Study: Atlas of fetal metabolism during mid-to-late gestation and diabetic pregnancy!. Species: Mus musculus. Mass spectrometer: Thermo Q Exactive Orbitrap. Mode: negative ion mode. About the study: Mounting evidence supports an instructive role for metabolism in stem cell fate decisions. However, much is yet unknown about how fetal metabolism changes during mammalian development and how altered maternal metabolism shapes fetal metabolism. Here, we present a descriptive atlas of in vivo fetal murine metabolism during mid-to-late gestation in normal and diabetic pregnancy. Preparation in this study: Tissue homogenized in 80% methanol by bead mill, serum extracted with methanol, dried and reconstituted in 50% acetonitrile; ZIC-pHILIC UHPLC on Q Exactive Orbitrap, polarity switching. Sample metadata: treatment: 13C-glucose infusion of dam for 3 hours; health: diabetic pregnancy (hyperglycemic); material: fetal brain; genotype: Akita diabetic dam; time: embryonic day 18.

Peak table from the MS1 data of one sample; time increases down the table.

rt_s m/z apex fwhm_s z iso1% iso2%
95 331.2636 2.1e5 20 1 30 -
95 299.2584 2.1e5 20 - - -
95 283.3193 2.0e5 26 - - -
95 401.2899 2.0e5 23 - - -
95 310.3110 1.9e5 23 - - -
95 384.3110 1.8e5 29 1 27 -
95 814.5213 1.6e5 29 1 57 -
95 291.1238 1.4e5 21 - - -
95 391.2482 1.2e5 20 - - -
95 293.1769 1.0e5 38 - - -
95 280.2954 9.5e4 30 - - -
95 362.2364 9.3e4 14 - - -
95 225.1852 9.0e4 15 - - -
95 311.2224 8.2e4 20 - - -
95 267.2324 7.9e4 17 - - -
95 91.2875 7.7e4 38 - - -
95 371.2796 7.6e4 23 - - -
95 297.2792 7.4e4 29 - - -
95 256.1253 7.1e4 18 - - -
95 776.5451 6.1e4 32 - - -
95 87.8371 5.9e4 26 - - -
95 241.1804 5.5e4 15 - - -
95 183.0099 5.3e4 20 - - -
95 778.5576 5.0e4 21 - - -
95 341.2694 4.8e4 26 - - -
95 91.2861 4.5e4 23 - - -
95 184.8929 3.6e4 93 - - -
98 294.2428 2.2e5 21 - - -
98 70.0660 2.2e5 26 - - -
98 340.2481 2.0e5 21 - - -
98 283.3120 1.9e5 23 - - -
98 244.1370 1.8e5 12 - - -
98 285.2218 1.8e5 20 - - -
98 385.1650 1.7e5 18 - - -
98 412.1882 1.5e5 18 - - -
98 276.2329 1.5e5 21 - - -
98 298.2379 1.5e5 23 - - -
98 241.0714 1.4e5 15 - - -
98 341.2800 1.1e5 27 - - -
98 251.2009 1.0e5 18 - - -
98 227.2474 8.7e4 12 - - -
98 528.3083 8.5e4 21 - - -
98 313.2377 7.5e4 24 - - -
98 322.2382 7.3e4 21 - - -
98 255.1743 6.7e4 18 - - -
98 763.5593 6.6e4 32 - - -
98 372.2748 6.2e4 18 - - -
98 327.1631 6.1e4 15 - - -
98 85.1706 5.3e4 32 - - -
98 91.2427 4.8e4 35 - - -
98 255.0871 4.5e4 15 - - -
101 524.2978 2.2e5 24 1 31 29
101 185.1536 2.1e5 21 - - -
101 198.1852 1.7e5 15 - - -
101 265.1074 1.6e5 21 - - -
101 269.1390 1.5e5 15 - - -
101 308.2227 1.5e5 24 - - -
101 823.5793 1.3e5 38 - - -
101 619.2873 1.2e5 21 - - -
101 182.9880 1.1e5 45 - - -
101 401.1596 1.1e5 12 - - -
101 182.9346 1.1e5 51 - - -
101 568.2667 1.1e5 24 - - -
101 283.1912 1.0e5 27 - - -
101 211.1330 9.8e4 18 - - -
101 509.2871 8.4e4 26 - - -
101 462.2981 8.3e4 18 - - -
101 299.1482 7.5e4 20 - - -
101 213.1487 7.3e4 15 - - -
101 169.1221 6.4e4 18 - - -
101 278.3707 5.6e4 15 - - -
101 789.5169 4.7e4 30 - - -
101 84.9465 4.5e4 29 - - -
101 437.2661 3.7e4 15 - - -
104 599.3189 1.9e5 27 1 34 -
104 604.3241 9.0e4 15 - - -
104 253.1442 7.7e4 18 - - -
104 199.1332 7.4e4 24 - - -
104 597.3028 6.8e4 15 - - -
104 450.2616 6.4e4 12 - - -
104 306.2065 5.7e4 12 - - -
104 540.3292 4.8e4 15 - - -
104 460.3271 4.6e4 15 - - -
107 409.2350 2.1e5 21 - - -
107 270.1164 1.4e5 12 - - -
107 155.1063 1.3e5 18 - - -
107 326.2330 1.1e5 18 - - -
107 580.3239 9.5e4 18 - - -
107 280.3085 9.5e4 18 - - -
107 115.0022 8.6e4 33 - - -
107 182.9712 8.5e4 467 - - -
107 544.3043 5.8e4 15 - - -
107 113.0594 4.5e4 27 - - -
107 227.1281 4.2e4 21 - - -
107 482.2530 4.1e4 18 - - -
110 148.9512 2.4e5 18 - - -
110 170.1174 2.2e5 30 - - -
110 528.2922 2.0e5 18 - - -
110 467.1591 1.9e5 12 - - -
110 345.2062 1.4e5 15 - - -
110 464.3137 1.2e5 27 - - -
110 141.0907 9.3e4 18 - - -
110 343.1905 7.8e4 15 - - -
110 185.1171 6.5e4 15 - - -
110 99.0437 6.4e4 15 - - -
113 232.0682 2.3e5 15 - - -
113 465.1434 1.4e5 15 - - -
113 285.2062 7.2e4 18 - - -
113 255.3375 6.1e4 15 - - -
116 313.1188 1.8e5 12 - - -
116 514.2829 1.6e5 12 - - -
116 186.1123 1.6e5 32 - - -
116 916.4689 1.4e5 18 2 119 -
116 213.1598 1.4e5 12 - - -
116 171.1014 1.3e5 21 - - -
116 903.4611 1.2e5 12 2 72 -
116 159.1013 1.1e5 18 - - -
116 222.0433 9.2e4 9 - - -
116 361.2013 8.5e4 15 - - -
116 415.1389 6.6e4 15 - - -
116 169.0858 6.3e4 21 - - -
116 347.2219 5.8e4 12 - - -
116 145.1220 5.7e4 12 - - -
116 187.1326 5.1e4 15 - - -
116 155.0700 4.5e4 21 - - -
116 213.1123 4.5e4 21 - - -
116 257.1388 3.7e4 18 - - -
116 363.2170 3.4e4 15 - - -
119 207.0110 2.3e5 9 - - -
119 172.1330 2.0e5 9 - - -
119 238.1269 1.9e5 21 - - -
119 157.0856 1.7e5 12 - - -
119 378.2407 1.3e5 9 - - -
119 200.1281 1.3e5 12 - - -
119 173.1171 1.1e5 21 - - -
119 218.0483 1.0e5 9 - - -
119 183.1015 1.0e5 12 - - -
119 173.0807 8.4e4 22 - - -
119 163.0154 8.2e4 9 - - -
119 233.1021 7.8e4 9 - - -
119 185.0807 7.7e4 21 - - -
119 246.0798 7.4e4 24 - - -
119 127.0750 7.4e4 12 - - -
119 187.0964 6.1e4 24 - - -
119 152.0704 5.6e4 12 - - -
119 213.0762 4.9e4 15 - - -
119 215.0915 4.0e4 41 - - -
119 227.0917 4.0e4 40 - - -
122 199.0060 2.3e5 19 - - -
122 185.1283 1.3e5 19 - - -
122 226.1077 5.6e4 24 - - -
122 201.0758 4.0e4 63 - - -
125 165.0545 1.5e5 29 - - -
125 182.8972 1.0e5 73 - - -
125 182.9544 8.8e4 31 - - -
125 184.0603 8.0e4 60 - - -
125 113.0229 4.8e4 51 - - -
125 156.0653 4.8e4 38 - - -
125 310.1290 4.2e4 22 - - -
125 184.9513 2.8e4 48 - - -
125 137.0231 2.1e4 38 - - -
128 191.1017 8.1e4 26 - - -
128 145.0492 7.3e4 69 - - -
128 201.1121 5.3e4 66 - - -
128 876.5198 2.1e4 38 - - -
131 172.9901 2.5e5 19 - - -
131 179.0103 1.7e5 23 - - -
131 242.0064 4.8e4 16 - - -
131 249.0874 4.8e4 38 - - -
131 665.3000 3.4e4 13 - - -
131 206.0212 2.8e4 19 - - -
131 904.5510 1.7e4 29 - - -
135 91.0206 1.9e5 26 - - -
135 158.0809 1.6e5 51 - - -
135 183.0287 1.0e5 19 - - -
135 126.0005 7.1e4 35 - - -
135 166.1096 2.9e4 61 - - -
135 201.1235 2.0e4 42 - - -
135 206.1386 1.8e4 26 - - -
135 234.0797 1.8e4 38 - - -
135 171.1126 1.7e4 35 - - -
138 296.0815 6.4e4 32 - - -
138 118.0495 5.1e4 79 - - -
138 249.1489 2.1e4 118 - - -
138 187.1157 1.3e4 38 - - -
141 134.0458 2.4e5 45 1 6 -
141 182.9339 6.8e4 29 - - -
141 149.0264 5.5e4 38 - - -
141 139.0057 3.8e4 102 - - -
141 121.0084 2.8e4 29 - - -
141 200.0378 2.8e4 32 - - -
141 231.1343 2.3e4 51 - - -
144 121.0145 2.0e5 22 - - -
144 120.9932 1.7e5 13 - - -
144 121.0437 1.7e5 16 - - -
144 182.9549 8.3e4 82 - - -
144 188.0339 5.7e4 42 - - -
144 77.0380 4.5e4 32 - - -
144 275.1030 4.1e4 42 - - -
144 184.9892 2.9e4 38 - - -
144 121.0176 2.7e4 38 - - -
144 245.0924 1.4e4 16 - - -
147 411.1875 6.8e4 29 - - -
147 232.1182 5.7e4 51 - - -
147 127.0499 3.7e4 35 - - -
147 279.0560 3.5e4 26 - - -
147 727.3718 3.3e4 19 - - -
147 325.0646 2.0e4 32 - - -
147 430.1818 1.8e4 22 - - -
151 121.0423 2.0e5 29 1 8 -
151 304.0779 1.5e5 32 1 13 -
151 121.0245 1.5e5 32 - - -
151 121.0235 1.3e5 32 - - -
151 120.9916 1.3e5 32 - - -
151 121.0322 9.6e4 29 - - -
151 277.0590 7.8e4 29 - - -
151 121.0217 5.1e4 29 - - -
151 121.0195 4.0e4 38 - - -
151 121.0352 3.7e4 13 - - -
151 432.1434 2.9e4 23 - - -
151 479.2135 2.9e4 32 - - -
151 263.0643 2.6e4 32 - - -
151 285.0722 2.6e4 29 - - -
151 418.1282 2.5e4 32 - - -
151 144.0440 1.9e4 39 - - -
151 252.0366 1.8e4 32 - - -
151 271.0753 1.5e4 38 - - -
151 182.9833 1.3e4 26 - - -
154 121.0390 2.1e5 29 - - -
154 174.0218 4.9e4 39 - - -
154 123.9007 3.9e4 48 - - -
154 130.9298 3.6e4 67 - - -
154 182.9391 3.6e4 32 - - -
154 182.9290 3.2e4 47 - - -
154 166.0758 2.8e4 54 - - -
154 166.0598 1.9e4 74 - - -
154 132.8664 1.9e4 32 - - -
154 132.9280 1.7e4 74 - - -
154 125.0493 1.5e4 26 - - -
154 416.1121 1.4e4 29 - - -
157 102.0627 2.9e4 121 - - -
157 114.9350 2.3e4 45 - - -
157 184.8951 2.2e4 45 - - -
157 122.0169 1.6e4 32 - - -
157 127.0135 1.5e4 55 - - -
157 125.8989 1.4e4 41 - - -
160 151.0499 1.9e5 26 - - -
160 146.0268 1.2e5 45 - - -
160 237.0906 1.1e5 61 - - -
160 242.9820 4.7e4 41 - - -
160 426.2848 1.9e4 41 - - -
160 436.1018 1.6e4 16 - - -
160 708.0091 1.5e4 26 - - -
163 121.0637 1.6e5 32 - - -
163 144.0652 7.2e4 45 - - -
163 184.9668 5.4e4 48 - - -
163 116.9581 5.0e4 295 - - -
163 166.0295 3.1e4 61 - - -
163 161.0808 1.3e4 29 - - -
167 121.0131 1.9e5 42 - - -
167 115.0022 7.7e4 109 - - -
167 144.0111 4.9e4 38 - - -
167 100.0212 4.1e4 48 - - -
167 93.0163 2.6e4 133 - - -
167 276.0543 2.0e4 45 - - -
167 114.9566 1.8e4 105 - - -
167 266.0100 1.7e4 99 - - -
167 191.0813 1.7e4 29 - - -
170 206.0457 1.3e5 105 - - -
170 113.0342 1.1e5 32 - - -
170 199.0171 3.8e4 26 - - -
170 290.0287 3.6e4 74 - - -
170 197.0217 3.1e4 32 - - -
170 105.9345 2.9e4 71 - - -
170 361.0452 2.2e4 54 - - -
170 156.9419 1.8e4 96 - - -
170 126.0546 1.8e4 99 - - -
170 268.0705 1.4e4 74 - - -
170 158.1173 1.4e4 48 - - -
173 172.9567 2.5e5 74 - - -
173 177.0216 1.2e5 32 - - -
173 182.9877 9.1e4 55 - - -
173 122.9661 7.4e4 109 - - -
173 116.9271 6.3e4 80 - - -
173 194.9049 5.2e4 71 - - -
173 138.0547 4.4e4 48 - - -
173 145.0241 4.0e4 35 - - -
173 188.0013 3.7e4 19 - - -
173 232.9239 2.9e4 64 - - -
173 343.0626 2.7e4 83 - - -
173 147.0649 2.7e4 143 - - -
173 137.0342 2.4e4 73 - - -
173 173.9564 2.4e4 83 - - -
173 204.9123 2.2e4 74 - - -
173 235.9527 1.9e4 74 - - -
173 174.9534 1.8e4 57 - - -
173 138.9401 1.8e4 99 - - -
173 246.0069 1.7e4 26 - - -
173 277.1187 1.7e4 57 - - -
173 140.9642 1.6e4 80 - - -
173 228.9310 1.6e4 64 - - -
173 209.0896 1.5e4 42 - - -
173 208.9338 1.5e4 45 - - -
173 231.0767 1.5e4 36 - - -
173 72.9683 1.4e4 71 - - -
173 278.1138 1.3e4 25 - - -
176 250.0360 1.2e5 112 - - -
176 187.1075 3.2e4 67 - - -
176 272.0182 2.7e4 70 - - -
176 312.0104 2.5e4 61 - - -
176 166.9561 2.5e4 112 - - -
176 284.0883 2.5e4 32 - - -
176 215.0464 2.4e4 109 - - -
176 155.0700 2.3e4 38 - - -
176 355.0969 2.2e4 80 - - -
176 166.0605 2.0e4 58 - - -
176 320.8946 1.9e4 67 - - -
176 158.0266 1.9e4 32 - - -
176 134.9717 1.6e4 77 - - -
176 258.1454 1.4e4 42 - - -
176 283.0820 1.3e4 26 - - -
180 198.9532 8.2e4 124 - - -
180 192.0324 7.1e4 42 - - -
180 298.9128 4.6e4 93 - - -
180 188.9383 4.4e4 80 - - -
180 377.1412 4.2e4 96 - - -
180 263.0434 3.4e4 29 - - -
180 281.0887 3.2e4 35 - - -
180 397.1719 3.2e4 19 - - -
180 140.9767 2.6e4 99 - - -
180 160.0965 2.3e4 67 - - -
180 230.1388 2.1e4 45 - - -
180 186.1490 2.0e4 45 - - -
180 119.0701 1.8e4 19 - - -
180 465.1979 1.8e4 22 - - -
180 210.0434 1.6e4 19 - - -
180 206.9489 1.5e4 48 - - -
180 311.0491 1.4e4 16 - - -
183 227.0664 1.9e5 29 1 12 -
183 290.0624 7.3e4 26 - - -
183 184.9668 5.6e4 36 - - -
183 276.9310 5.5e4 108 - - -
183 217.1184 4.2e4 45 - - -
183 255.0882 3.5e4 42 - - -
183 219.0000 3.0e4 38 - - -
183 249.0486 2.3e4 26 - - -
183 167.0449 2.3e4 48 - - -
183 152.0451 2.2e4 35 - - -
183 194.9390 1.6e4 70 - - -
183 358.8795 1.4e4 67 - - -
183 129.0291 1.3e4 13 - - -
186 162.0217 1.5e5 42 1 9 12
186 217.0029 9.2e4 42 - - -
186 133.9904 8.5e4 29 - - -
186 158.0446 4.1e4 45 - - -
186 197.9623 3.6e4 26 - - -
186 111.0070 3.6e4 48 - - -
186 460.1926 2.8e4 23 - - -
186 438.1541 1.5e4 22 - - -
189 252.0870 1.0e5 48 1 16 -
189 182.9737 5.5e4 89 - - -
189 149.0455 5.4e4 38 - - -
189 203.0010 2.8e4 26 - - -
189 114.0545 2.4e4 128 - - -
189 225.0760 1.5e4 35 - - -
189 204.0328 1.5e4 39 - - -
192 223.0749 5.9e4 38 - - -
192 236.0039 2.3e4 67 - - -
192 138.9861 2.2e4 112 - - -
192 226.0474 1.8e4 23 - - -
192 186.0394 1.7e4 32 - - -
192 314.1351 1.5e4 48 - - -
195 446.1769 1.3e5 29 1 18 -
195 222.0762 6.5e4 45 - - -
195 261.0432 3.6e4 42 - - -
195 220.9352 3.5e4 102 - - -
195 111.0313 2.3e4 42 - - -
195 111.0497 1.8e4 35 - - -
195 255.0970 1.7e4 45 - - -
195 136.9900 1.6e4 96 - - -
195 264.0905 1.5e4 35 - - -
195 392.0308 1.3e4 83 - - -
195 71.0484 1.3e4 35 - - -
199 182.9937 4.1e4 35 - - -
199 215.1028 3.6e4 61 - - -
199 151.0112 2.7e4 22 - - -
199 310.1151 2.7e4 42 - - -
199 162.0668 2.6e4 73 - - -
199 430.1936 2.1e4 39 - - -
199 421.1675 1.8e4 80 - - -
199 322.1069 1.6e4 19 - - -
199 259.0137 1.6e4 45 - - -
199 166.1114 1.5e4 26 - - -
199 381.1327 1.5e4 16 - - -
199 292.0853 1.4e4 45 - - -
199 423.1764 1.4e4 20 - - -
199 297.9165 1.3e4 67 - - -
202 281.0984 1.9e5 61 1 10 -
202 218.0664 9.1e4 26 - - -
202 182.9874 8.5e4 19 - - -
